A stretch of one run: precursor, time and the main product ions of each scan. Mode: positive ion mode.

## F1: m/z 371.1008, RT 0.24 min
355.0690 100
90.9862 17
91.0120 15
90.9547 15
127.0650 15
127.1173 15
189.8006 15
200.7797 14
90.9507 13
90.9662 13
343.2611 13
90.9785 13
91.0368 13
143.0309 13
262.8075 13
127.0374 12
189.9928 12
127.0232 11
189.8532 11
189.8761 11
189.8935 11
189.9156 11
90.9915 10
313.9605 9
190.0735 9
91.0580 9
91.0017 9
90.9322 9
91.0771 9
156.9763 8
189.9551 8
91.0206 8
90.9386 8
91.0620 8
127.1605 8
307.6728 7

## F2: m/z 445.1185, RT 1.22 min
429.0875 100
189.8853 18
343.2786 18
191.7688 15
126.9972 15
200.7815 14
189.8118 14
262.8225 12
359.0310 12
189.7745 11
126.9544 11
307.6825 10
143.0343 10
127.0247 9
127.0958 9
127.0146 9
313.7819 9
127.0296 8
127.0473 8
127.0605 8
199.8841 8
126.9765 8
189.9618 7
341.6602 7
127.0391 7
152.9199 7
127.1423 7
348.9183 7
156.9820 6
283.7871 6
353.2032 6
262.8865 6
127.1372 6
312.0882 5
277.9395 5
267.2651 5

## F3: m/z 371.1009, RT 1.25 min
355.0687 100
262.8239 14
90.9081 13
90.9469 12
200.7824 12
343.2800 12
191.7748 12
90.9450 12
90.9334 12
90.9706 11
90.9957 10
127.0607 10
91.0151 10
90.9173 9
91.0088 9
189.8305 9
143.0392 9
90.8966 9
189.9080 9
91.0344 9
189.8055 9
90.9218 9
199.8881 8
90.8911 8
126.9788 8
127.0042 8
307.6906 8
348.9214 8
189.7857 7
91.0405 7
91.0664 7
313.6916 7
313.8067 6
126.9890 6
156.9836 6
127.1509 6

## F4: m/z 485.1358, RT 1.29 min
298.0518 100
467.2253 34
200.7830 16
262.8173 16
343.2692 14
127.0376 13
189.7710 12
126.9682 12
143.0322 12
189.8130 12
474.8784 11
127.0076 10
189.9028 10
189.9791 10
127.0526 9
127.0695 9
348.8889 9
235.0188 9
353.2006 8
127.0276 8
199.8906 8
313.6779 7
127.1527 7
189.8678 7
127.1306 7
156.9788 6
168.1439 6
126.9782 6
223.0172 6
121.0420 6
189.8898 6
136.8399 6
466.9362 5
346.4104 5
389.8863 5
262.8442 5

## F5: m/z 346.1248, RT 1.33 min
214.0816 100
152.0562 34
197.0548 7
90.9416 5
200.7806 4
189.8226 4
90.9102 4
90.9926 4
189.8960 4
262.8284 4
90.9361 3
126.9816 3
127.0040 3
168.0772 3
90.9687 3
328.1125 3
170.0802 3
127.0188 3
90.8904 3
343.2880 3
91.0169 3
90.9579 3
199.8879 3
126.9732 2
127.0566 2
143.0363 2
90.9227 2
127.0390 2
127.0663 2
90.8844 2
91.0261 2
189.7829 2
127.1054 2
91.0419 2
307.6780 2
189.9653 2

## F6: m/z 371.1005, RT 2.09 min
355.0689 100
90.8939 16
90.9243 14
200.7749 13
90.9754 13
126.9798 12
262.8232 12
143.0442 12
90.8890 12
90.9164 10
343.2802 10
90.9036 10
127.0309 10
127.0742 10
191.7811 10
126.9390 9
90.9307 9
90.9459 9
199.8840 9
189.7852 8
307.7017 8
90.8781 7
156.9905 7
313.8970 7
90.8696 7
126.9510 7
91.0012 7
189.8452 7
189.8630 7
313.7392 6
91.0210 6
90.9961 6
189.8859 6
189.8273 6
90.9572 6
91.0265 6

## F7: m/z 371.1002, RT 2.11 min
355.0689 100
90.8852 16
200.7748 15
90.9061 15
90.9363 14
90.9919 13
143.0313 12
126.9668 12
90.9147 12
343.2694 12
90.8930 11
90.8792 11
127.0613 10
90.9656 10
262.8175 10
199.8881 9
91.0168 9
127.1033 9
126.9263 9
189.8251 9
189.9024 8
189.8635 8
189.8071 8
127.0076 8
156.9763 8
341.7139 8
90.9809 7
307.6725 7
189.8407 7
91.0427 7
341.6602 7
90.9204 7
127.0303 7
127.0168 7
91.0061 6
91.0286 6

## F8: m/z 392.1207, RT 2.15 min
216.0888 100
341.6581 16
200.7799 6
189.8329 6
191.7743 6
262.8257 6
343.2782 5
126.9709 5
143.0393 5
127.0823 5
126.9804 5
307.6936 4
199.8852 4
127.0499 4
341.7002 4
189.9379 4
189.8064 3
127.0163 3
189.8595 3
189.9099 3
313.7560 3
126.9291 3
348.9278 3
189.9790 3
156.9859 3
127.0258 3
127.1508 3
341.7674 3
190.0138 2
313.8403 2
127.1267 2
127.1148 2
127.1061 2
190.1243 2
127.0739 2
190.0936 2

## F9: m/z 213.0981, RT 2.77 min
185.1026 100
90.9370 15
200.7748 15
90.9448 12
127.0066 12
70.9212 12
90.9229 11
90.8905 11
189.9075 11
90.9530 11
90.9132 11
91.0186 11
126.9816 10
90.9196 10
189.8247 10
127.0214 10
199.8866 10
143.0288 9
189.7697 9
189.8755 9
91.0433 9
90.9582 8
90.9078 8
90.9734 8
127.0368 7
91.0018 7
90.8969 7
127.1127 7
156.9742 6
90.9929 6
91.0688 6
91.0262 6
90.9876 6
170.9770 5
127.0582 5
90.8851 5

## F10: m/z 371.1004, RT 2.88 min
355.0691 100
343.2795 13
90.9240 12
90.8971 12
126.9897 11
90.9539 11
200.7757 11
90.9320 11
90.9114 10
90.9025 10
127.0406 9
90.9817 9
91.0097 8
143.0322 8
199.8926 7
189.8017 7
189.7831 7
126.9641 7
127.0308 7
262.8232 7
189.8613 6
189.8426 6
307.6768 6
126.9490 6
91.0280 6
90.9649 6
126.9737 6
127.0855 5
91.0603 5
156.9786 5
91.0351 5
313.7697 5
90.8719 5
189.9179 5
189.8762 5
127.1287 5

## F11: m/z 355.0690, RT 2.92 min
285.0091 100
197.0669 35
266.9986 30
90.9246 18
200.7763 16
90.9114 16
90.9055 16
262.8286 15
268.9785 14
90.9615 14
127.0047 13
189.8462 12
343.2874 12
143.0299 12
90.9509 11
90.9326 11
127.0783 11
127.0309 11
189.9009 10
307.6730 10
189.9250 9
126.9640 9
127.0507 9
90.9975 9
91.0178 8
189.7936 8
90.9759 8
91.0317 8
90.9718 8
91.0061 8
127.0205 8
91.0431 8
90.8830 8
126.9861 8
348.9240 8
90.8898 8

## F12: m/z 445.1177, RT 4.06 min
429.0881 100
200.7758 16
143.0368 16
127.0926 16
343.2823 14
191.7739 14
262.8262 14
189.8728 13
341.0158 12
189.9763 12
189.8236 11
189.8360 11
127.1469 11
348.9343 11
189.7969 11
156.9852 9
189.8900 9
353.2123 9
127.1100 9
359.0303 9
307.6908 9
127.0674 9
127.0510 9
189.8584 9
190.0066 9
127.1171 8
199.8828 8
313.7786 8
313.8100 8
190.0494 8
313.8465 7
189.9307 7
313.9047 7
170.9769 7
313.9361 7
158.0107 6

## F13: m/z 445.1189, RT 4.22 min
429.0882 100
269.1278 37
189.8353 17
200.7742 16
262.8215 13
343.2797 13
189.8979 12
189.9748 12
127.0331 11
189.7885 10
143.0320 9
127.0168 9
127.1065 9
127.0936 9
313.9253 9
127.1516 8
189.9608 8
190.0024 8
307.6734 8
189.8618 8
313.7963 8
348.9225 7
241.1847 6
313.9915 6
199.8825 6
127.0070 6
424.7856 6
110.8926 6
313.6920 6
189.9229 5
189.9458 5
237.0028 5
293.1950 5
190.0459 5
283.2931 5
190.1167 4

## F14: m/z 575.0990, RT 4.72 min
399.0665 100
320.0818 39
310.0194 33
480.6988 7
467.2363 7
557.0861 5
353.1651 5
319.0749 5
189.8400 4
200.7730 4
539.0769 3
233.0495 3
189.8078 3
173.0528 3
189.9502 3
262.8207 3
313.9041 2
189.8922 2
474.9071 2
190.0259 2
189.9764 2
189.9109 2
343.2767 2
314.0156 2
341.6812 2
189.7812 2
189.9951 2
189.8228 2
199.8861 2
486.0538 2
383.8314 2
348.9144 2
369.4155 1
488.1248 1
313.8214 1
549.6224 1

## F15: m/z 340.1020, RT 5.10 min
165.0735 100
164.0702 68
189.9409 4
200.7724 4
90.9902 3
262.8236 3
127.0767 3
127.1501 3
189.8622 3
189.8250 3
91.0817 3
307.6672 3
91.0354 3
127.1171 3
91.0164 3
91.0617 3
91.0207 3
90.9796 2
324.9879 2
91.0063 2
199.8863 2
190.0618 2
91.0956 2
91.0713 2
189.8081 2
189.9774 2
91.0457 2
91.0104 2
143.0271 2
211.1182 2
91.1211 2
127.1065 2
190.0150 2
127.1686 2
190.0860 2
91.0513 2

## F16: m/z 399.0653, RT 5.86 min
320.0925 100
310.0200 49
319.0899 14
200.7741 9
189.8472 8
262.8185 8
127.0134 7
189.9182 7
343.2739 7
307.6749 7
189.9670 6
127.0878 6
189.9926 6
189.7867 6
313.7440 6
143.0305 6
189.8020 6
127.1658 6
127.0535 5
189.8864 5
189.8222 5
348.9209 5
223.0933 5
199.8878 5
156.9777 5
168.2062 4
341.7338 4
127.0767 4
190.0427 4
313.8289 4
127.1222 4
313.9179 4
112.8598 3
298.2807 3
126.9726 3
127.1078 3

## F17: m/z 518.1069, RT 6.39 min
246.0628 100
279.0555 91
325.0487 49
467.2436 26
343.2809 14
200.7736 12
189.8946 12
189.8602 11
190.0085 11
190.0743 11
262.8268 11
189.9662 10
189.9468 10
190.1601 8
314.1069 8
480.8341 8
189.8210 7
190.0498 7
288.2032 7
143.0253 7
313.9038 7
190.2386 6
189.8345 6
313.9943 6
474.9285 6
353.2287 6
199.8828 6
189.9873 6
422.0920 6
190.1410 5
156.9726 5
143.0489 5
467.0790 5
480.7320 5
348.9260 5
431.0904 5

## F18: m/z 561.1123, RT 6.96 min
384.2742 100
385.2776 62
467.2428 39
189.7946 17
262.8277 15
200.7698 15
343.2791 14
143.0198 14
189.7695 13
474.9283 12
189.8338 11
189.9344 10
199.8860 9
189.8926 9
189.9126 8
173.0544 8
313.8273 8
156.9661 7
413.7679 7
189.8757 7
313.9351 7
159.0804 7
313.7055 7
341.7199 6
151.1937 6
147.9067 6
189.9866 6

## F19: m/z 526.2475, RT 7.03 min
353.0707 100
508.2612 60
317.0492 59
335.0600 38
159.0285 26
467.2387 19
350.2398 17
332.2302 15
200.7740 12
262.8222 10
490.2480 10
343.2784 9
189.8199 9
474.9428 8
177.0390 8
189.8403 8
189.7978 8
507.2568 7
143.0131 7
313.7115 7
189.7782 7
313.8248 6
199.8856 6
331.2265 6
341.6895 6
189.8781 6
141.0171 5
156.9583 5
189.9162 5
348.9344 4
508.8573 4
190.0664 4
362.8588 4
211.0824 4
480.4246 4
341.7563 4

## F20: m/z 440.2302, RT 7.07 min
264.1349 100
360.2737 65
200.7756 15
189.8571 14
343.2764 14
189.8348 13
127.0714 13
126.9902 12
143.0196 12
262.8200 12
127.1023 11
189.7915 10
126.9988 10
190.0010 9
189.9588 9
313.9333 9
156.9641 9
126.9817 9
127.0088 8
189.8774 8
190.0344 8
127.1373 7
127.0816 7
341.7381 7
189.9254 6
199.8831 6
127.0530 6
127.0309 6
284.0706 6
127.0230 6
313.6788 6
325.8204 6
283.2908 5
127.1672 5
208.1179 5
190.0683 5

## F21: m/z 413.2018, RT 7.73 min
237.1477 100
237.1841 32
341.6879 25
395.1778 13
189.9054 13
200.7772 12
343.2669 11
127.1320 11
338.2570 11
262.8144 11
189.8775 9
143.0315 9
189.8614 9
190.0127 9
353.1564 9
127.0910 8
307.6768 8
190.0873 8
199.8835 8
127.1166 7
189.9754 7
189.8340 7
181.0862 7
127.0764 7
127.1090 7
189.9573 7
127.1711 6
190.0332 6
156.9784 6
313.8125 6
353.1966 6
190.0513 6
314.0004 5
189.9377 5
313.9140 5
190.2389 5

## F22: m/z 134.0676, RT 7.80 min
106.0726 100
90.9947 20
90.9626 14
127.0772 14
91.0451 13
127.1300 13
90.9574 13
90.9875 11
91.0913 10
91.0662 9
91.0083 9
91.0202 9
127.0362 9
91.0004 8
90.9765 8
127.1058 8
90.9398 8
70.9210 7
51.9159 7
76.9181 6
90.9724 6
127.0476 6
66.0698 5
91.0818 5
91.0864 5
81.9762 5
72.0281 4
79.9979 4
115.1364 4
114.9238 4
84.9495 4
50.9970 4

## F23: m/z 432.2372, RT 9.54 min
387.1794 100
341.6633 27
189.7744 9
200.7768 9
281.1030 9
143.0327 9
189.9628 8
262.8226 8
313.8182 8
127.0453 7
189.8749 7
190.0403 7
189.8589 7
189.8514 7
189.9387 7
343.2803 6
307.6798 6
127.1075 6
199.8853 6
127.0574 6
127.1556 6
190.0941 6
190.0179 6
369.1682 5
189.9095 5
189.7970 5
127.1280 5
127.1003 5
156.9790 5
341.7735 5
113.0245 5
190.1149 5
189.8139 5
127.0831 5
267.1236 5
348.9414 4

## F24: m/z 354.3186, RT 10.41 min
331.3023 100
341.6609 48
90.9583 21
200.7718 20
313.2895 19
91.0526 18
343.2983 17
90.9772 17
91.0095 16
143.0286 16
285.0096 15
189.8232 15
91.0266 14
189.8405 13
262.8374 13
189.9182 13
91.0670 13
127.0371 13
90.9822 13
127.1433 12
127.1119 12
190.0284 12
189.9540 12
90.9327 12
189.8812 12
127.0774 11
189.8642 11
307.6718 11
90.9939 11
91.1177 10
127.1011 10
91.0920 10
190.0038 9
127.0288 9
127.0844 9
90.9386 9

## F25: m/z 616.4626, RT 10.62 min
599.4352 100
341.7024 31
467.2527 25
572.1097 21
200.7756 11
189.8803 11
189.9607 10
262.8310 10
474.9277 9
341.8134 9
341.7366 8
189.8218 8
343.2905 8
189.8425 7
189.9191 7
156.9747 7
190.0316 7
307.6740 6
199.8850 6
353.1979 6
459.2662 6
189.7948 6
480.8656 5
313.7838 5
614.6155 4
170.8882 4
313.9001 4
313.9178 4

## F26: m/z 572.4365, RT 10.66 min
555.4094 100
341.6890 48
467.2436 37
200.7760 20
343.2811 20
262.8246 17
189.8265 14
189.9404 13
474.9251 13
313.8011 11
190.0276 10
190.0658 10
199.8844 9
156.9692 9
353.1854 8
168.2091 8
313.9700 7
189.9839 7
173.0586 7
189.9289 6
189.8595 6
237.1986 6
189.8856 6
242.0456 6
190.1187 5

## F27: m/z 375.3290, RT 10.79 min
313.2365 100
341.6607 42
211.2048 20
189.9340 17
90.9656 16
90.9516 16
90.9478 16
200.7755 15
143.0266 14
189.8242 14
91.0042 12
127.0218 12
127.0859 12
189.8141 12
189.8031 11
90.9913 11
343.2826 11
262.8248 11
189.8717 10
127.0447 10
91.0773 10
189.8834 9
348.8951 9
127.1083 9
91.0467 9
90.9735 9
91.0157 9
127.1362 9
91.0521 9
90.9835 8
313.7735 8
127.0629 8
189.8557 8
189.7828 8
189.8423 8
91.0299 7

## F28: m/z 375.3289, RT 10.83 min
313.2365 100
341.6624 44
211.2057 22
90.9503 20
90.9694 19
190.0141 17
127.0251 16
189.9370 15
91.0068 15
90.9543 15
200.7758 14
343.2905 14
191.7695 14
127.1384 13
127.0666 12
143.0347 12
199.8879 12
91.0210 12
127.0915 12
91.0483 11
313.7773 11
90.9248 11
90.9754 11
262.8304 10
189.8276 10
91.0532 10
90.9300 10
156.9818 9
127.0167 9
189.8057 9
189.8864 9
90.9942 9
90.9861 9
189.8670 9
189.9069 8
127.0499 8

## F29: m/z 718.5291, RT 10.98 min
701.5035 100
341.6930 25
467.2411 16
572.1023 16
672.8240 14
189.9086 10
262.8248 9
547.3232 9
343.2827 8
200.7720 8
189.9371 7
683.8911 6
309.1908 6
190.0598 6
243.2335 6
287.2580 5
189.8645 5
307.6639 5
474.9303 5
190.1366 5
341.6502 4
190.0384 4
189.8918 4
189.9942 4
190.0208 4
314.1313 4
348.9255 4
615.1720 4
190.0982 4
313.7953 3
615.7310 3
592.8050 3
672.1195 3
286.9498 3
234.2676 3
314.0806 3

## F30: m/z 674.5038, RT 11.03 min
657.4765 100
341.7099 20
467.2388 14
672.8191 13
572.1075 13
503.3019 11
287.2581 10
189.8722 8
243.2319 7
200.7775 7
189.9249 6
262.8221 6
189.9673 5
348.9244 5
190.1267 5
189.8293 5
474.9239 5
189.9809 5
189.9463 5
353.2092 5
467.3021 5
343.2796 5
307.6683 4
190.0264 4
190.0460 4
341.7523 4
189.8407 4
615.3190 4
313.9370 4
189.8051 4
341.6583 4
309.1903 4
199.8846 4
341.8241 3
672.9218 3
419.9886 3

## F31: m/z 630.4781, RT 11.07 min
613.4503 100
341.7080 18
467.2384 15
572.1169 12
459.2779 7
189.9177 7
341.6611 7
243.2311 7
189.8424 7
189.9365 6
343.2766 6
262.8237 6
189.9761 6
474.9113 5
200.7745 5
569.4197 5
190.1029 5
314.1213 5
307.6749 5
190.0253 5
313.9266 4
189.8701 4
615.3493 4
341.7528 4
189.8260 4
287.2554 4
199.8842 4
265.1643 3
190.0049 3
592.7667 3
314.2852 3
283.2908 3
262.9498 3
189.8920 3
190.1774 3
314.0644 3

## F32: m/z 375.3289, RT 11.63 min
313.2369 100
341.6817 49
353.1875 28
211.2050 23
90.9294 20
173.0626 20
200.7793 19
90.9764 16
143.0265 16
343.2734 15
189.8141 15
127.0325 15
126.9921 15
262.8177 13
90.9937 13
127.0649 13
90.9073 13
199.8877 12
189.8839 12
91.0200 12
90.9453 12
90.9604 11
91.0100 11
90.9848 11
189.8542 11
90.9552 11
313.6849 11
90.9496 11
189.7696 10
91.0005 10
341.7796 10
189.7977 10
91.0463 9
189.9609 9
189.9384 9
91.0593 9

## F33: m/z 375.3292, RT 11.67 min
313.2366 100
341.6758 52
211.2056 25
90.9741 22
191.7723 19
189.7894 18
200.7791 18
127.0569 17
90.9495 16
343.2639 15
189.9240 14
127.0160 14
91.0315 14
91.0062 14
189.8238 13
262.8118 13
90.9807 13
91.0755 13
143.0376 13
189.9980 12
127.0819 12
127.0364 12
189.8410 12
90.9878 12
90.9596 12
90.9580 12
90.9651 12
189.7713 11
307.6894 10
313.8489 10
127.1316 10
156.9838 10
91.0450 10
348.9243 10
127.1110 9
189.9536 9

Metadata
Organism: Homo sapiens
Mass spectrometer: LTQ Orbitrap
Treatment: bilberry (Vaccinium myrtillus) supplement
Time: 30 min
Method: positive ionization, DDA, LTQ Orbitrap
Material: urine
Data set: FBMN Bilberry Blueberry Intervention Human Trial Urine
